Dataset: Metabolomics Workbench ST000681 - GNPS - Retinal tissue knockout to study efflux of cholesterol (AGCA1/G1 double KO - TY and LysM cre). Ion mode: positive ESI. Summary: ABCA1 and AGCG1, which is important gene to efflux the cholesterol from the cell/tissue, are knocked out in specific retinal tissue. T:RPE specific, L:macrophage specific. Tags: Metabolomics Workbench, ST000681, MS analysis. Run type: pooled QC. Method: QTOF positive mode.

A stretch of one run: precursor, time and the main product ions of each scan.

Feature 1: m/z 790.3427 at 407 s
124.9988 2
184.0736 72
185.0765 26
186.0778 17
187.0800 3
787.6075 16
788.6107 100

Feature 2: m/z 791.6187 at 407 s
184.0729 56
185.0763 27
186.0775 29
187.0811 7
786.5952 2
787.6064 12
788.6075 72
789.6156 15
791.6182 100

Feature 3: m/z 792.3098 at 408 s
184.0725 2
341.3050 1
651.5353 100
788.6102 2
790.6168 13

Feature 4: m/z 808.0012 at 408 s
146.9818 4
184.0729 9
603.5356 7
625.5169 31
651.5367 100
749.5102 40
786.6026 5
787.6078 7
788.6082 3
792.5583 65

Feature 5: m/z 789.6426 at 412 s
184.0729 92
185.0758 34
186.0774 23
361.2740 24
378.2778 14
597.5205 9
720.5916 100
738.5469 67
787.0933 6

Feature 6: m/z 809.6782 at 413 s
184.0728 100
604.5366 3
626.5193 13
745.5927 22
750.5136 21
786.5966 4
791.6368 4
796.6172 5
797.6356 54
803.6588 34

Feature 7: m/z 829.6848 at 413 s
184.0730 42
604.5364 2
626.5222 8
750.5145 10
771.6303 6
797.6250 3
809.5409 2
809.6436 100
810.5978 3
829.6797 64

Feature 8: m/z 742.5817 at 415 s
184.0728 10
261.2259 6
335.2601 28
337.2747 43
429.3735 65
445.3666 23
597.4861 100
615.4986 53
632.5250 59
742.5709 89

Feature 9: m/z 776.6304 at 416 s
184.0729 25
185.0757 7
186.0772 2
341.3056 17
387.2898 10
390.2753 5
627.5359 100
635.5415 4
709.5194 3
768.5583 32

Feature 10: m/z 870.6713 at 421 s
184.0728 11
812.6171 100
816.6076 5
827.6595 7
870.6699 27

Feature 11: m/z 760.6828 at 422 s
124.9998 2
184.0731 100
185.0759 19
742.6317 6
758.2170 4

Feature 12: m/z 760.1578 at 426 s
124.9996 3
184.0727 100
185.0757 18
610.5918 7
742.6305 6
758.2149 3

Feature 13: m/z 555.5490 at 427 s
253.2695 6
264.2701 16
265.2713 36
266.2701 27
267.2805 6
283.2915 8
519.5206 18
535.5336 12
537.5354 100
537.5874 7

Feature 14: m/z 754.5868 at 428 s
313.2763 5
339.2902 19
362.2778 3
364.2552 5
390.2855 3
537.5341 7
561.5252 7
574.5162 100
613.5558 21
702.5403 39

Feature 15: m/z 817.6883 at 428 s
184.0733 11
624.5653 19
748.5609 28
759.6278 11
789.6216 42
807.5644 1
807.6352 100
817.6765 23

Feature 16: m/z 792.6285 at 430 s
124.9989 1
184.0728 43
185.0748 5
186.0769 6
187.0803 1
504.3524 1
524.3723 2
605.5536 1
788.6179 69
792.6295 100

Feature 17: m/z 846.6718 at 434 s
184.0732 15
650.5844 4
774.5775 6
788.6168 100
833.6535 14

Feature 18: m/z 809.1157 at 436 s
184.0730 31
185.0771 1
624.5707 1
625.5692 3
626.5816 7
748.5600 2
749.5598 3
750.5751 12
761.5786 6
761.6520 100

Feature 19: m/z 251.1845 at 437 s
57.0440 6
59.0508 100
121.0318 18
149.0285 34
149.0466 10
149.0665 15
177.0495 38

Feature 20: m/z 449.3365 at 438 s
59.0624 100
219.0623 2
251.1873 3
279.0947 7
337.2051 7
337.2642 2
337.2783 2
366.2261 2
366.2600 19
449.3382 18

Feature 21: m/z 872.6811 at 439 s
184.0731 20
814.6340 100
864.6495 67

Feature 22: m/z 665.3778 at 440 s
285.2468 2
313.2742 1
339.2904 2
523.4708 13
599.5040 24
605.3236 2
617.5100 33
622.3089 1
623.3116 2
639.4968 100

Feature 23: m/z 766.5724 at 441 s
184.0731 7
265.2511 1
308.2973 1
581.5423 1
599.5002 1
605.5525 100
617.5128 1
639.4944 4
746.5836 70
766.5691 12

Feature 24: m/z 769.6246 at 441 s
184.0727 5
361.2788 2
581.5422 2
605.5524 100
617.5089 2
628.5491 2
628.6027 5
639.5087 3
746.5743 78
766.5720 21

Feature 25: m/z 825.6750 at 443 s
184.0741 20
185.0775 1
638.5872 6
642.5729 1
762.5803 11
766.5647 1
795.6343 1
807.6663 1
821.6544 34
825.6730 100

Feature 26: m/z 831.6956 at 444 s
184.0738 30
185.0769 1
762.5812 1
766.5660 1
773.6553 40
813.6856 1
821.6537 2
825.5919 1
825.6721 38
831.6968 100

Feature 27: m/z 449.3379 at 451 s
59.0629 49
149.0233 19
301.1408 100
449.3369 16

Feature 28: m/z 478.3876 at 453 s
88.1127 30
149.0238 16
184.0718 3
219.0585 4
264.2641 4
301.1377 8
366.2211 4
366.2610 16
396.2721 5
413.2656 100

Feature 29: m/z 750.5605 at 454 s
88.1133 7
439.2000 1
495.2638 6
551.3272 7
607.3956 10
663.4538 22
721.5076 100
750.5599 52

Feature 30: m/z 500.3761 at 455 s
59.0505 12
175.1343 9
383.2748 9
383.3314 100
413.2689 13
454.2816 8
454.3009 15
454.3219 14
483.3678 7
500.3731 21

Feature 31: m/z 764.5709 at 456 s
102.1281 3
184.0735 9
313.2769 1
383.3282 6
500.3882 1
575.5029 100
579.5382 9
663.4441 5
685.4338 37
764.5665 29

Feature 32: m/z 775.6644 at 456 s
184.0728 79
185.0749 5
575.5041 54
579.5385 9
663.4589 4
685.4373 23
763.6033 15
764.5618 21
773.1753 2
775.6596 100

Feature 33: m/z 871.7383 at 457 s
184.0733 17
626.5861 15
750.5805 25
809.6537 60
813.6845 100
871.7391 18

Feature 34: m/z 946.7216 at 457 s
184.0726 20
604.6022 4
787.6746 5
809.6525 16
813.6863 100
816.6658 25
871.7344 11
874.6725 88
928.7040 7
946.7291 9

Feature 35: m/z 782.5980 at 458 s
184.0719 12
337.2722 3
339.2891 49
392.2954 21
589.5557 14
601.5186 16
619.5276 3
636.5566 7
641.5859 18
730.5740 100

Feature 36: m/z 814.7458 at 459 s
124.9994 3
184.0724 100
185.0753 28
790.6626 8
796.6788 14
812.0913 8

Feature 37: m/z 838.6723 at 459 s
184.0730 17
185.0771 2
186.0773 1
655.5803 4
779.5747 10
816.6663 100

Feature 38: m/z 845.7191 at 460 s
184.0734 21
655.5724 2
779.5776 3
787.6690 100
816.6647 12
838.6502 24
845.7229 20

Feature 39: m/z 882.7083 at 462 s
184.0724 14
663.5727 3
677.5878 2
787.5638 15
787.6675 2
788.6705 33
824.6534 100
846.6376 77
882.7019 26

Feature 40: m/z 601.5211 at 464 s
121.0288 2
149.0228 100
167.0330 10
279.1589 7
301.1432 12
384.3157 1
391.2856 24
440.3819 1
601.5192 77

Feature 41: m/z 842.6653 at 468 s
184.0726 14
604.5991 1
640.5978 16
764.5920 31
766.6553 2
784.5872 4
823.6679 92
835.6686 5
836.6677 1
842.6725 100

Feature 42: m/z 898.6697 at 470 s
184.0737 6
693.6154 1
715.5987 4
839.5954 16
840.6887 1
876.6867 61
895.8030 1
898.6689 100

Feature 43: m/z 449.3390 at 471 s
58.8871 1
59.0630 100
260.1208 1
302.1451 37
302.3079 2

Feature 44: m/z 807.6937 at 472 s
184.0737 3
264.2688 21
586.5928 13
604.6044 45
622.6160 5
624.6286 5
748.6134 21
766.6582 100
784.5908 13
784.6668 41

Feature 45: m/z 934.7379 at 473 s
184.0727 10
264.2694 20
612.6094 14
630.6183 45
792.6736 100
807.6741 11
810.5835 11
810.6706 62
876.6852 71
934.7393 25

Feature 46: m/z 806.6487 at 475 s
124.9987 2
184.0729 80
783.6777 6
801.6859 100
806.6434 43

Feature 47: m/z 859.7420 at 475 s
184.0735 12
649.5174 1
801.6844 52
806.5754 5
806.6510 23
832.5737 4
832.6698 100

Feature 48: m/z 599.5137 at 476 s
59.0625 22
149.0225 24
195.1195 10
363.3104 10
369.3530 100
380.2178 11
380.2618 17
380.2831 37
564.5065 15
599.5104 50

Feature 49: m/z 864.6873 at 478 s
184.0721 18
495.2620 3
551.3289 4
600.6080 6
607.3915 5
617.5110 14
618.6188 20
663.4543 16
759.5899 64
864.6836 100

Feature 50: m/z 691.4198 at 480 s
301.1405 34
339.2877 12
413.2670 100
643.5297 64
652.5479 8
653.5510 54
667.5277 78
671.5632 23
688.5895 31
691.4160 31

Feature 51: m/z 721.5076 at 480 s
59.0623 7
301.1431 32
413.2666 100
643.5281 33
653.5615 29
667.5301 40
671.5614 9
688.5920 14
691.4233 24
721.5055 72

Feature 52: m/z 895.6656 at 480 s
301.1415 42
413.2683 64
617.5128 84
643.5319 27
653.5614 22
667.5299 35
688.5864 15
691.4274 21
721.5078 100
895.6743 97

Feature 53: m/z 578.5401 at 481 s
121.1016 5
239.2407 6
266.2850 47
284.2959 14
301.1405 6
312.3243 15
338.2211 12
338.3445 28
478.3881 100
560.5783 28

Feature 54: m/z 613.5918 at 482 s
265.2538 2
313.2735 7
314.2784 7
339.2904 5
340.2943 6
577.5213 2
578.5239 100
579.5309 1
596.5306 2
603.5376 85

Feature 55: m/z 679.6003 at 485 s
59.0629 89
341.3041 71
381.2998 36
413.2663 54
603.5471 34
603.5975 88
642.5854 83
659.4993 58
662.5697 68
679.5959 100

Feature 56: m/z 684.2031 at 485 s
341.3045 30
413.2604 31
603.5861 84
627.5388 39
642.5763 71
678.4818 36
678.5750 46
678.6361 33
679.5876 65
684.2058 100

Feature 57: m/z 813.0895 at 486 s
184.0733 10
264.2686 25
600.6074 13
618.6197 42
628.5994 7
629.5484 5
636.6240 4
780.5606 4
780.6743 100
798.6807 48

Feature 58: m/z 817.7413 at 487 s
124.9992 2
184.0731 100
185.0760 26
186.0775 11
797.6866 4
799.6962 7
815.0947 6
815.7039 19

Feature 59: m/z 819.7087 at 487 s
184.0736 52
185.0764 17
186.0783 9
799.6996 3
817.7091 100
819.7122 50

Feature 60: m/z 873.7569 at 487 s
184.0737 20
654.6159 5
778.6113 10
815.7017 100
837.6844 16
841.7158 26
873.7543 23
